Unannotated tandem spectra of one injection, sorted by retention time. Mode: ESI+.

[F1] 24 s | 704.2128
366.1082  6%
365.1057  100%
363.0986  2%
362.0972  26%
353.0910  4%
343.1240  2%
325.1117  5%
281.0715  2%
272.0656  2%
263.0610  1%
164.0637  1%
163.0602  14%
145.0494  4%
127.0384  1%

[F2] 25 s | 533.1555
381.0681  6%
363.0978  10%
362.0973  100%
353.0912  42%
344.0848  16%
321.0501  12%
281.0708  26%
279.0388  11%
272.0658  43%
263.0600  26%
261.0269  7%
200.0438  21%
191.0396  38%
182.0336  15%

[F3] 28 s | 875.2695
534.1585  3%
533.6573  7%
533.1543  13%
364.0945  2%
363.0989  9%
362.0968  100%
353.0890  5%
281.0740  1%
272.0625  1%

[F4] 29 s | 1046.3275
535.1448  2%
534.6577  2%
534.1600  4%
533.6568  15%
533.1544  50%
366.1024  2%
365.1054  17%
363.0991  10%
362.0966  100%
360.1506  3%
343.1260  5%
325.1144  9%
164.0663  2%
163.0604  10%

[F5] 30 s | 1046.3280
704.7078  1%
704.2037  2%
535.1453  2%
534.6577  4%
534.1576  4%
533.6560  20%
533.1544  48%
365.1061  17%
363.1010  5%
362.0970  100%
353.0879  2%
343.1225  3%
325.1109  8%
163.0618  7%

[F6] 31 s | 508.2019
365.1063  8%
362.0974  2%
279.0391  2%
167.0916  6%
166.0862  72%
163.0618  3%
149.0594  5%
145.0508  2%
138.0551  3%
131.0488  4%
127.0385  3%
121.0844  8%
120.0808  100%
103.0584  2%

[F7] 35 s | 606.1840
435.1278  32%
365.1034  18%
363.1000  14%
362.0966  100%
353.0894  31%
321.0457  10%
281.0719  12%
279.0432  20%
272.0620  26%
265.0694  10%
264.0676  46%
200.0476  11%
179.9989  10%
126.0671  9%

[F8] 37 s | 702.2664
365.1052  19%
363.0988  7%
362.0960  100%
353.0889  18%
344.0846  3%
343.1240  4%
332.0863  3%
325.1119  13%
321.0437  3%
281.0694  4%
272.0645  10%
163.0607  41%
145.0501  11%
127.0379  5%

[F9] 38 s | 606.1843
435.1211  10%
366.1013  10%
365.1034  20%
363.1121  7%
362.0973  100%
353.0912  18%
345.0886  6%
344.0876  8%
322.0599  7%
321.0405  11%
282.1143  6%
273.0733  9%
272.0673  31%
263.0586  12%

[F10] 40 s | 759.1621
603.1502  36%
485.1095  10%
484.1050  18%
483.1031  100%
437.0563  15%
436.0558  11%
435.0568  34%
419.0445  25%
417.0480  33%
393.0714  10%
365.1008  16%
321.0481  41%
279.0367  59%
261.0293  18%

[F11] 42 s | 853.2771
521.9825  5%
513.1628  7%
512.1673  26%
511.1649  100%
508.1417  4%
457.0584  4%
435.1312  11%
391.9514  4%
365.1428  6%
365.1060  22%
362.1008  6%
357.0141  5%
205.0859  5%
204.0859  14%

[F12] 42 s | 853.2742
513.5764  4%
513.1835  5%
512.2609  7%
512.1655  15%
511.1635  100%
509.0678  5%
492.0016  5%
466.2907  5%
382.0873  5%
366.1408  8%
365.1107  16%
204.0844  19%
168.0700  6%
138.0546  7%

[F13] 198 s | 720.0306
693.8019  43%
692.7227  34%
591.2691  31%
588.3459  34%
588.0103  31%
576.2531  47%
575.9271  51%
272.1357  41%
217.0848  36%
211.1448  32%
183.1488  100%
175.1196  62%
157.1092  48%
129.1020  32%

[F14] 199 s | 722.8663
649.6962  22%
588.6821  25%
588.3477  22%
576.2581  21%
575.9243  39%
431.2934  26%
382.2573  42%
340.1943  21%
272.1353  41%
226.1544  29%
183.1503  100%
175.1187  35%
157.1069  39%
112.0886  21%

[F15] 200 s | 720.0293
694.2982  21%
693.7932  29%
588.3517  44%
576.5928  24%
576.2673  25%
575.9310  31%
382.2577  25%
296.1270  20%
272.1297  23%
211.1436  34%
199.0732  35%
183.1498  100%
175.1193  51%
157.1101  55%

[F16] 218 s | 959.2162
911.9370  3%
859.1571  3%
858.9177  6%
858.6497  3%
500.3059  3%
385.2392  4%
287.1824  13%
286.1768  100%
212.1550  3%
211.1460  25%
189.1220  10%
184.1570  3%
183.1494  33%
171.1121  6%

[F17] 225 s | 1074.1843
979.4602  7%
979.1330  5%
946.4271  7%
940.0941  4%
869.0585  6%
385.2422  12%
300.1902  4%
287.2064  5%
287.1758  7%
286.1754  100%
212.1488  7%
211.1420  12%
183.1490  16%
120.0834  5%

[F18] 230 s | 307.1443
251.1282  6%
227.0747  9%
210.0732  12%
209.0696  100%
192.0623  7%
191.0596  43%
185.0744  6%
173.0485  10%
167.0221  8%
155.0381  19%
155.0061  6%
149.0129  9%
131.0004  6%
84.9641  6%

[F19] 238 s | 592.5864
582.3572  25%
507.2263  38%
444.2393  40%
341.1466  34%
339.2037  36%
268.1255  23%
244.1643  88%
226.1182  100%
217.1329  45%
197.1327  28%
197.1019  23%
181.0997  26%
129.1007  26%
120.0798  27%

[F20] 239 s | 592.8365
582.3650  38%
507.2221  34%
444.2391  41%
341.1457  24%
339.2059  24%
313.1997  19%
268.1302  19%
245.1290  37%
244.1669  72%
226.1191  100%
217.1369  44%
197.1033  32%
185.0912  21%
120.0805  27%

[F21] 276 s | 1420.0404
1420.0441  56%
1415.8016  61%
1415.5420  30%
1415.2893  36%
1415.0481  58%
1414.7942  31%
552.3243  30%
423.2948  40%
354.1789  33%
310.2128  96%
226.1183  34%
213.1595  51%
211.1440  94%
183.1506  100%

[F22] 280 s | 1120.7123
566.3257  25%
480.3197  24%
473.2416  33%
453.2447  25%
410.2362  38%
367.2376  25%
340.1644  23%
318.1460  27%
268.1640  40%
245.1275  34%
226.1187  100%
217.1338  29%
211.1465  47%
183.1490  43%

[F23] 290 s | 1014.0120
624.3820  22%
511.2842  26%
473.2360  25%
453.2438  25%
436.2519  24%
354.1796  28%
323.1737  34%
268.1649  24%
227.1250  22%
226.1188  100%
211.1441  37%
198.1245  24%
183.1494  32%
115.0882  22%

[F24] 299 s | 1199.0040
1059.6143  22%
688.3794  29%
687.8842  59%
687.3802  78%
598.2993  17%
511.2843  23%
469.2745  18%
437.2578  18%
436.2553  44%
327.1664  21%
323.1704  25%
226.1192  100%
211.1429  20%
183.1479  21%

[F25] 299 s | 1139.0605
905.4890  20%
533.3033  16%
511.2917  28%
436.2536  30%
408.2592  26%
341.1841  38%
327.1609  17%
323.1750  24%
245.1281  17%
226.1173  100%
211.1443  29%
198.1251  32%
183.1506  35%
129.1017  23%

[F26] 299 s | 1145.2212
1059.6130  21%
697.3694  18%
470.2408  23%
436.2563  29%
354.1774  28%
327.1667  20%
323.1723  38%
309.1589  18%
226.1196  100%
211.1435  49%
183.1503  33%
129.1017  17%
110.0723  21%
101.0702  19%

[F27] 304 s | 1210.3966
624.3643  21%
566.3268  19%
511.2889  25%
436.2532  21%
410.2430  22%
408.2624  17%
367.2312  18%
323.1735  33%
318.1411  18%
282.1793  22%
226.1183  100%
211.1453  31%
183.1487  54%
169.1346  22%

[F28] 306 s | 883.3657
598.3015  20%
507.2200  22%
436.2543  28%
341.1820  17%
323.1732  18%
227.1213  20%
226.1545  21%
226.1179  100%
217.1309  15%
211.1450  42%
198.1234  28%
183.1496  62%
129.1042  21%
115.0877  16%

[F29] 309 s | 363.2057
363.2047  3%
274.0144  2%
255.1101  10%
239.1039  3%
238.1062  11%
237.1015  100%
220.0954  4%
219.0892  21%
201.0807  9%
198.0126  1%
183.0702  6%
171.0662  1%
166.9667  2%
149.0097  2%

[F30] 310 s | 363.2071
363.2039  3%
255.1111  9%
243.0278  2%
238.1070  8%
237.1012  100%
229.0188  2%
222.0410  2%
220.1006  2%
219.0896  25%
206.9717  2%
201.0782  8%
190.0822  2%
183.0693  12%
106.0368  2%

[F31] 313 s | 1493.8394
624.3675  56%
598.2982  31%
511.2915  34%
470.2403  26%
436.2545  80%
408.2592  30%
399.2205  60%
381.2153  52%
371.2304  34%
327.1693  35%
323.1706  33%
286.1390  47%
268.1305  61%
226.1184  100%

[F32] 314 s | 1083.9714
697.3749  29%
624.3752  34%
470.2460  31%
453.2502  26%
436.2538  43%
399.2265  46%
381.2152  34%
354.1796  36%
323.1722  41%
286.1414  46%
268.1284  47%
226.1192  100%
211.1449  59%
183.1502  36%

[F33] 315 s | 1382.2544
1364.7321  88%
1363.7275  100%
1285.7059  46%
1284.7096  47%
1167.6021  57%
736.3667  51%
578.3001  47%
566.3281  63%
453.2492  45%
410.2398  65%
367.2362  55%
318.1443  45%
268.1646  60%
226.1196  57%

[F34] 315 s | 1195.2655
1143.6497  47%
1060.6047  46%
697.3666  36%
598.3039  52%
511.2906  35%
436.2541  46%
399.2251  79%
381.2148  93%
323.1730  38%
286.1390  74%
268.1279  81%
226.1190  100%
211.1453  43%
183.1494  70%

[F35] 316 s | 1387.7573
1365.7209  62%
1364.7362  77%
1363.7195  100%
736.3738  51%
566.3307  37%
460.2153  61%
410.2374  35%
367.2310  39%
318.1446  38%
268.1649  66%
244.1643  61%
226.1171  51%
211.1438  35%
169.0972  38%

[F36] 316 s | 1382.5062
1364.7253  77%
1363.7291  100%
1284.6874  39%
1167.6156  33%
961.4776  35%
682.8723  33%
578.3007  62%
566.3278  41%
480.3174  38%
473.2410  42%
410.2405  61%
367.2336  48%
268.1675  42%
226.1175  40%

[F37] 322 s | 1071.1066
862.4717  25%
624.3638  36%
511.2926  56%
453.2433  38%
436.2566  55%
412.2497  25%
340.1629  31%
327.1671  30%
323.1686  40%
268.1660  33%
226.1180  100%
211.1412  44%
198.1248  36%
183.1501  43%

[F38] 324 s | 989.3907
624.3695  25%
426.2422  20%
354.1802  31%
327.1648  50%
323.1722  29%
282.1858  22%
226.1525  23%
226.1187  100%
211.1490  46%
205.1218  23%
184.1508  24%
183.1528  24%
129.1050  20%
110.0740  21%

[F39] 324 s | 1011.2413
566.3229  14%
473.2445  15%
453.2571  25%
436.2592  17%
367.2303  17%
327.1700  16%
323.1713  21%
268.1636  16%
226.1187  100%
217.1308  20%
212.1421  17%
211.1442  42%
183.1501  26%
136.0793  15%

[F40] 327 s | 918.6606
624.3627  16%
453.2473  18%
444.2391  20%
354.1783  27%
327.1663  16%
325.1858  19%
323.1745  29%
309.1563  20%
227.1199  16%
226.1182  100%
211.1436  39%
198.1230  17%
183.1496  58%
169.0985  17%

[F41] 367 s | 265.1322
265.1320  100%
263.1571  2%
248.1237  13%
247.1209  62%
230.1147  3%
229.1131  26%
215.0540  2%
212.1047  7%
211.1023  12%
205.0706  2%
151.0092  1%
150.9716  2%
146.9985  2%
97.9683  1%

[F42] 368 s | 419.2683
419.2683  2%
401.2543  2%
284.1485  1%
283.1430  10%
270.1469  1%
267.1328  4%
266.1353  8%
265.1326  100%
257.7125  1%
248.1263  7%
247.1212  56%
230.1109  1%
229.1118  17%
211.1020  12%

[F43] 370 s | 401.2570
385.2772  5%
329.9734  4%
327.1953  5%
309.1779  9%
291.1591  5%
283.1438  4%
265.1336  100%
248.1266  5%
247.1228  46%
230.1104  4%
229.1142  16%
217.0775  5%
211.1013  8%
180.0618  5%

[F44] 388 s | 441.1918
349.1956  8%
349.1516  8%
347.1518  9%
331.1842  15%
313.1684  7%
311.1845  6%
294.1693  8%
293.1625  32%
276.1557  14%
275.1537  100%
257.1424  24%
167.0222  20%
149.0131  6%
130.9992  8%

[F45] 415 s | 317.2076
311.1771  9%
294.1640  10%
293.1624  66%
276.1586  18%
275.1526  100%
265.1337  9%
257.1433  12%
255.0894  11%
239.1302  35%
237.1045  7%
150.9813  7%
149.0602  14%
133.9772  7%
131.0027  12%

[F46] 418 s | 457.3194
312.1793  2%
311.1744  7%
294.1662  6%
293.1638  47%
278.1874  1%
277.1852  6%
277.1529  2%
276.1561  14%
275.1534  100%
259.1802  1%
258.1451  3%
257.1437  23%
240.1355  1%
239.1319  14%

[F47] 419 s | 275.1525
275.1531  100%
259.1374  2%
258.1427  4%
257.2926  2%
257.1420  42%
240.1358  7%
239.1347  23%
228.9316  2%
223.1526  4%
217.0750  3%
165.0099  5%
155.0009  2%
137.0253  2%
96.0204  3%

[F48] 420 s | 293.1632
293.1619  38%
277.1623  4%
276.1550  12%
275.1527  100%
258.1554  4%
257.1953  3%
257.1399  26%
239.1352  16%
220.1155  3%
185.1337  3%
166.9984  3%
161.1018  3%
161.0144  3%
151.1172  3%

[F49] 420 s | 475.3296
459.3184  2%
457.3272  4%
439.3041  4%
361.2186  3%
311.1722  8%
294.1654  6%
293.1628  54%
276.1578  12%
275.1534  100%
261.0231  2%
258.1475  6%
257.1414  32%
240.1362  2%
239.1338  15%

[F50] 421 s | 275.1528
275.1517  100%
273.1755  3%
259.1758  2%
258.1443  4%
257.1444  16%
241.1690  2%
240.1352  2%
239.1318  22%
187.0662  2%
162.1006  2%
159.0400  2%
146.9948  4%
135.0484  2%
133.0163  3%

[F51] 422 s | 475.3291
475.3310  3%
457.3233  4%
311.1772  13%
295.1722  3%
294.1752  5%
293.1623  42%
276.1552  9%
275.2083  3%
275.1530  100%
258.1406  3%
257.1433  23%
239.1289  10%
167.0237  3%
145.1029  3%

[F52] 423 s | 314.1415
309.1377  18%
294.1649  9%
293.1627  41%
291.1220  22%
276.1630  8%
275.1524  100%
271.0977  12%
269.0817  8%
257.1442  29%
239.1329  44%
149.1306  8%
105.0346  8%
95.0515  8%
81.0732  9%

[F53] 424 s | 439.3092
367.1504  4%
311.1440  4%
307.1580  3%
298.1689  6%
293.1630  46%
276.1574  7%
275.1533  100%
258.9541  3%
258.1521  3%
257.1420  16%
239.1361  8%
181.9926  4%
170.0216  3%
98.9885  4%

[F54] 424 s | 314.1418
310.1558  5%
294.1714  11%
293.1619  39%
276.1556  9%
275.1530  100%
271.0999  10%
259.1723  5%
258.1497  8%
257.1402  27%
239.1324  20%
239.0542  8%
149.0594  11%
140.9892  5%
97.0677  6%

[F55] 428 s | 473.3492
377.2194  24%
359.2111  26%
322.7241  10%
322.2281  21%
304.1852  10%
303.1851  49%
285.1713  11%
267.1625  17%
223.0478  100%
217.1276  38%
167.0225  30%
149.0115  31%
131.0018  12%
112.0290  57%

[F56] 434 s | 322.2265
307.1788  7%
304.1836  8%
303.1856  100%
286.1731  16%
285.2458  6%
285.1736  31%
267.1634  18%
223.0468  21%
167.0235  29%
149.0132  28%
133.0115  6%
131.0043  22%
112.9926  9%
112.0274  8%

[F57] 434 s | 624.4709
622.0284  97%
558.0162  6%
540.0051  14%
477.9883  4%
393.9689  5%
377.2219  3%
359.2084  3%
326.2386  9%
325.2346  100%
323.2543  7%
322.7242  5%
322.2269  16%
223.0481  5%
217.1288  10%

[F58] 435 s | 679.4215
570.4130  16%
569.4039  11%
377.2213  12%
376.2518  14%
375.2487  62%
359.2104  42%
357.2345  7%
341.1988  16%
325.2333  9%
321.1909  17%
304.1906  6%
303.1837  100%
285.1721  22%
267.1624  12%

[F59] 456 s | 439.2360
437.1789  4%
403.0883  4%
356.2202  12%
355.2159  19%
338.2065  13%
337.3068  4%
337.2034  100%
319.1955  44%
269.0352  4%
256.0025  4%
195.0151  4%
183.9451  5%
169.0178  5%
163.0904  5%

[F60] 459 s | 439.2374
356.2231  6%
355.2115  21%
338.2090  21%
337.2060  100%
321.2060  7%
320.1974  8%
319.1938  33%
255.0394  4%
236.0739  4%
195.0214  5%
163.0109  5%
155.0381  4%
133.0825  4%
98.9752  4%

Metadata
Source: Homo sapiens
Instrument: maXis
Clinical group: healthy
Extract: methanol-water (4:1)
Material: breast milk
Method: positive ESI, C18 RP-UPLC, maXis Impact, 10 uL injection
